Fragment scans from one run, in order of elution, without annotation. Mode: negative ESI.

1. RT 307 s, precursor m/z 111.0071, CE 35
above 20% of base peak | 68.994
5-20% | 51.488 / 52.681 / 71.289 / 72.507 / 85.028 / 85.342

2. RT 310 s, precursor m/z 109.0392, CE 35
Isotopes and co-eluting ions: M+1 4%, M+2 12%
above 20% of base peak | 83.012
5-20% | 62.986 / 89.127 / 96.873 / 100.110

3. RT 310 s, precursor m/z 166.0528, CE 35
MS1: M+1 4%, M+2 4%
above 20% of base peak | 79.956 / 166.053
below 5% | 80.964

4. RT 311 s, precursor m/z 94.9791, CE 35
above 20% of base peak | 76.968 / 94.979

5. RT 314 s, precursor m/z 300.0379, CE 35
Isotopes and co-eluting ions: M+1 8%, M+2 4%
above 20% of base peak | 96.959 / 138.969 / 198.990 / 300.038
5-20% | 180.980
below 5% | 79.956 / 80.964 / 100.039

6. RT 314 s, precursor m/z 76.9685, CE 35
above 20% of base peak | 76.968
below 5% | 59.966

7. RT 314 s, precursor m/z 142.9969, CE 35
above 20% of base peak | 56.994 / 70.895 / 71.012 / 83.049 / 85.041 / 101.059 / 118.040

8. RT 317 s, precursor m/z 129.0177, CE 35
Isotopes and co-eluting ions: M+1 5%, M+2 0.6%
above 20% of base peak | 57.033 / 58.992 / 67.017 / 68.994 / 85.028
5-20% | 71.012 / 83.012 / 129.017
below 5% | 53.963 / 73.028

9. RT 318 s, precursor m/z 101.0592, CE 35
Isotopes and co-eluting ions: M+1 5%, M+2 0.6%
above 20% of base peak | 101.059
5-20% | 56.994 / 60.992
below 5% | 66.242

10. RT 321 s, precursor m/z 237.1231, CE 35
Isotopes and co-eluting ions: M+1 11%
above 20% of base peak | 237.123
5-20% | 135.028 / 193.133
below 5% | 70.081 / 138.933

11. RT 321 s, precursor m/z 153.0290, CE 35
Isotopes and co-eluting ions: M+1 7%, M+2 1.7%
above 20% of base peak | 110.023 / 153.029
5-20% | 79.043 / 82.029 / 113.878

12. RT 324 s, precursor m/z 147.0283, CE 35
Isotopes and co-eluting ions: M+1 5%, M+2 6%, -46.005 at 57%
above 20% of base peak | 71.012 / 75.007 / 81.918 / 85.028 / 87.007 / 129.017 / 147.028

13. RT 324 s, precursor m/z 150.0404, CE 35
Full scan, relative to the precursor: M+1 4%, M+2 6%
above 20% of base peak | 58.822 / 64.270 / 66.590 / 66.920 / 85.989 / 90.231 / 91.184 / 121.572

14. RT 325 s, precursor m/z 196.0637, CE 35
above 20% of base peak | 78.957 / 196.063
5-20% | 79.956 / 124.006 / 169.883

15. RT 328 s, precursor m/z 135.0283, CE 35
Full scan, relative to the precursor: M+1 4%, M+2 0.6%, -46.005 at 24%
above 20% of base peak | 75.007 / 135.028
5-20% | 72.992 / 89.023 / 117.018
below 5% | 71.012

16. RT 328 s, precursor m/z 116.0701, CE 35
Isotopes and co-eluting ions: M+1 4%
above 20% of base peak | 116.070
below 5% | 71.960 / 80.115 / 99.896 / 100.011

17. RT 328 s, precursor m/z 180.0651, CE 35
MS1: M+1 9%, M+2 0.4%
above 20% of base peak | 72.008 / 93.033 / 119.049 / 163.039 / 180.065
below 5% | 74.023 / 107.049 / 108.020 / 134.059

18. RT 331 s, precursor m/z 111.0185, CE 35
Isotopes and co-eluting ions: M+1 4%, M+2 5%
above 20% of base peak | 68.994 / 85.028
5-20% | 67.048 / 72.929 / 76.032 / 76.969

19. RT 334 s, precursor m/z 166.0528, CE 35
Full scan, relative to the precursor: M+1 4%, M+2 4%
above 20% of base peak | 79.956 / 166.053
below 5% | 80.964

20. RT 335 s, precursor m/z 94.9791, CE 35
above 20% of base peak | 76.968 / 94.979

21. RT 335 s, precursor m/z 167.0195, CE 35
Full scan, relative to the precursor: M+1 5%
above 20% of base peak | 124.014 / 167.020
5-20% | 96.019
below 5% | 69.008 / 79.956 / 97.003 / 142.024

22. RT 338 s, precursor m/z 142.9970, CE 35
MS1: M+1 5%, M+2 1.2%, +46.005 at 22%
above 20% of base peak | 71.012 / 87.007 / 115.002
5-20% | 72.992 / 83.012 / 83.049 / 93.079 / 99.007 / 101.059 / 118.040 / 127.002 / 139.168

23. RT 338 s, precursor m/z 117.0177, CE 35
above 20% of base peak | 59.012 / 60.992 / 71.012 / 73.028 / 117.019

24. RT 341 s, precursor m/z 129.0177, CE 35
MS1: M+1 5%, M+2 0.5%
above 20% of base peak | 57.033 / 58.992 / 67.017 / 68.994
5-20% | 71.012 / 85.028 / 99.007 / 129.018
below 5% | 83.012

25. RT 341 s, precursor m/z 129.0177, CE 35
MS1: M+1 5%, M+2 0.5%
above 20% of base peak | 74.023 / 83.012 / 87.044 / 87.055
5-20% | 65.013 / 107.054 / 112.878 / 123.857 / 123.875

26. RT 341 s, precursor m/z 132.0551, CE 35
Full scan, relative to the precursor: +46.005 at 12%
above 20% of base peak | 59.012 / 63.017 / 72.991 / 77.970 / 89.089 / 92.926 / 103.002 / 106.040

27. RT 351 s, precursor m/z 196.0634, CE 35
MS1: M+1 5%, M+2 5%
above 20% of base peak | 196.063
5-20% | 59.711 / 75.746 / 79.956 / 127.674 / 172.084 / 181.669

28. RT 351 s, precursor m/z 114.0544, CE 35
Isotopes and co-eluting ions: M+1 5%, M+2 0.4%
above 20% of base peak | 114.054
below 5% | 66.033 / 86.023

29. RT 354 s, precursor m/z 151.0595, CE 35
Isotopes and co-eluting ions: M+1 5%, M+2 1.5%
above 20% of base peak | 50.818 / 60.747 / 66.478 / 67.406 / 96.755

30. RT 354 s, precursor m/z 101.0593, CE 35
above 20% of base peak | 85.663 / 87.029

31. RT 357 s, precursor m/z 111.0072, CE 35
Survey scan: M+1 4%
above 20% of base peak | 68.994
5-20% | 80.877 / 85.028 / 87.954

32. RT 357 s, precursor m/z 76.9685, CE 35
above 20% of base peak | 76.969
below 5% | 59.966

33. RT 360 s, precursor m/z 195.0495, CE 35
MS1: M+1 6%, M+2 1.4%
above 20% of base peak | 75.007 / 177.039 / 195.049
5-20% | 59.012 / 71.012 / 72.992 / 85.028 / 87.007 / 89.023 / 129.018
below 5% | 57.033 / 99.007 / 101.023 / 111.007 / 141.018 / 157.060 / 159.029

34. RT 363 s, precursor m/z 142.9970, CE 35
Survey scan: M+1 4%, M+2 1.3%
above 20% of base peak | 56.994 / 71.012 / 87.007 / 101.059 / 115.002 / 118.039 / 127.002
5-20% | 59.012 / 60.992 / 73.028 / 80.010 / 83.012 / 83.048 / 100.984 / 112.878

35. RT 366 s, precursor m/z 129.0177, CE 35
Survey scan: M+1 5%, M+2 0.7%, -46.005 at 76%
above 20% of base peak | 59.012 / 69.053 / 74.023 / 83.024 / 87.044 / 87.055

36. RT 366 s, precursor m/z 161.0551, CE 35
above 20% of base peak | 59.961 / 91.949 / 96.964 / 103.002 / 123.004
5-20% | 65.905

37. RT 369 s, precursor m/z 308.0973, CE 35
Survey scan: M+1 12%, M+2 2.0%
above 20% of base peak | 87.007
5-20% | 98.060 / 170.044
below 5% | 100.039

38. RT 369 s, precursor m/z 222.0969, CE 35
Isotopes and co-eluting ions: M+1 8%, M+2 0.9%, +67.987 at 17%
above 20% of base peak | 60.992 / 73.028 / 101.023
5-20% | 57.033 / 59.012 / 59.984 / 71.012 / 87.007 / 130.050
below 5% | 158.946

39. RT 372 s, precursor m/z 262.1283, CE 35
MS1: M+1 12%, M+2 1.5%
above 20% of base peak | 101.023
5-20% | 57.033 / 59.012 / 71.012 / 73.028 / 83.012 / 146.081

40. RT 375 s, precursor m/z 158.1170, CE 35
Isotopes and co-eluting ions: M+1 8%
above 20% of base peak | 158.117
below 5% | 99.044 / 128.070

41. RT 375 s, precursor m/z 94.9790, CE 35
above 20% of base peak | 76.968 / 94.979

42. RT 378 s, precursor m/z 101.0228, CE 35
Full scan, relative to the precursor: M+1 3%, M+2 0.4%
above 20% of base peak | 51.870 / 52.159 / 55.830 / 59.012 / 69.710 / 71.561 / 74.909 / 75.829 / 78.438 / 94.389

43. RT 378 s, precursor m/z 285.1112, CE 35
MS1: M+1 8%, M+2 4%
above 20% of base peak | 124.006
below 5% | 79.956

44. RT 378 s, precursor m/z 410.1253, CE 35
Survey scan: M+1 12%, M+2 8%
above 20% of base peak | 124.006
below 5% | 79.956

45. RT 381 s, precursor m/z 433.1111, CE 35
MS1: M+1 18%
above 20% of base peak | 87.007 / 124.006
5-20% | 79.956 / 98.060 / 170.044
below 5% | 101.023 / 119.033 / 419.026

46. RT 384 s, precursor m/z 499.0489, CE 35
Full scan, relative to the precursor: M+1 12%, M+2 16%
above 20% of base peak | 124.006

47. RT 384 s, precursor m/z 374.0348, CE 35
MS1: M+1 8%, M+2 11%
above 20% of base peak | 124.006
below 5% | 79.956

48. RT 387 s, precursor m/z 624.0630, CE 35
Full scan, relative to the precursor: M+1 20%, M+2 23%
above 20% of base peak | 124.006
5-20% | 249.021
below 5% | 105.914 / 225.270 / 302.371

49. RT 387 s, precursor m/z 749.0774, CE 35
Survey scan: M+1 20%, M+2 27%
above 20% of base peak | 124.006 / 249.021
below 5% | 66.888 / 197.186 / 223.881 / 285.302 / 374.802 / 740.621

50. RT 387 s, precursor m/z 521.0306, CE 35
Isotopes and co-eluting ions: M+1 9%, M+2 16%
above 20% of base peak | 124.006 / 271.003

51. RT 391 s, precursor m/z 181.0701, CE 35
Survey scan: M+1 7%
above 20% of base peak | 59.012 / 71.012 / 73.028 / 89.023 / 101.023 / 181.070
5-20% | 72.992 / 85.028 / 113.023 / 115.038 / 119.033 / 163.059
below 5% | 83.012 / 87.007 / 91.039 / 97.028 / 121.049 / 131.033 / 143.033 / 149.043

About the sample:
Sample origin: Mus musculus
Mass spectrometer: Thermo Q Exactive Orbitrap
Method: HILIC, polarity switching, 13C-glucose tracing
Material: placenta
Genotype: Akita (diabetic dam)
Sample: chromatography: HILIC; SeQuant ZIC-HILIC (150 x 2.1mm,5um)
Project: Atlas of fetal metabolism during mid-to-late gestation and diabetic pregnancy. Dynamic Labelling experiment.
Accession: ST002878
